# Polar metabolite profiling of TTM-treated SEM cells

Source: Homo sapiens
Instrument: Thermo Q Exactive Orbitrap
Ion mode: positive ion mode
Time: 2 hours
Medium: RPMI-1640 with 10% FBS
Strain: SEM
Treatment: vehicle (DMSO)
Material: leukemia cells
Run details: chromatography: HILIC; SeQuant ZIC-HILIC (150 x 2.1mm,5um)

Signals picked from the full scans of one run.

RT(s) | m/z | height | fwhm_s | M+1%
443 | 305.087 | 3.4e5 | 25 | -
443 | 344.135 | 3.0e5 | 27 | -
443 | 336.157 | 2.9e5 | 17 | -
443 | 173.082 | 2.9e5 | 15 | -
443 | 233.066 | 2.7e5 | 37 | -
443 | 118.065 | 2.2e5 | 39 | -
443 | 338.109 | 2.0e5 | 22 | -
443 | 275.136 | 1.9e5 | 15 | -
443 | 275.076 | 1.6e5 | 15 | -
443 | 209.012 | 1.5e5 | 13 | -
443 | 387.141 | 1.1e5 | 9 | -
444 | 163.006 | 3.8e5 | 12 | -
444 | 347.097 | 2.4e5 | 33 | -
444 | 382.135 | 1.7e5 | 23 | -
444 | 251.067 | 1.6e5 | 27 | -
444 | 109.102 | 1.3e5 | 28 | -
445 | 189.078 | 2.9e5 | 13 | -
445 | 329.135 | 1.9e5 | 27 | -
445 | 151.050 | 1.9e5 | 23 | -
445 | 122.060 | 1.3e5 | 13 | -
445 | 170.082 | 1.3e5 | 22 | -
445 | 475.157 | 1.2e5 | 7 | -
446 | 340.125 | 1.3e5 | 6 | -
447 | 197.093 | 3.7e5 | 17 | -
448 | 124.063 | 3.0e5 | 14 | -
448 | 190.085 | 2.7e5 | 15 | -
448 | 270.061 | 1.7e5 | 35 | -
448 | 303.100 | 1.5e5 | 7 | -
450 | 276.072 | 7.0e5 | 22 | -
450 | 339.140 | 5.9e5 | 24 | -
450 | 209.093 | 3.8e5 | 20 | -
450 | 352.136 | 2.8e5 | 15 | -
450 | 194.056 | 2.5e5 | 33 | -
450 | 408.151 | 1.6e5 | 8 | -
450 | 306.082 | 1.5e5 | 12 | -
450 | 181.098 | 1.4e5 | 8 | -
450 | 265.082 | 1.3e5 | 15 | -
451 | 233.114 | 9.1e5 | 23 | -
451 | 409.146 | 5.6e5 | 20 | -
451 | 194.066 | 4.7e5 | 21 | -
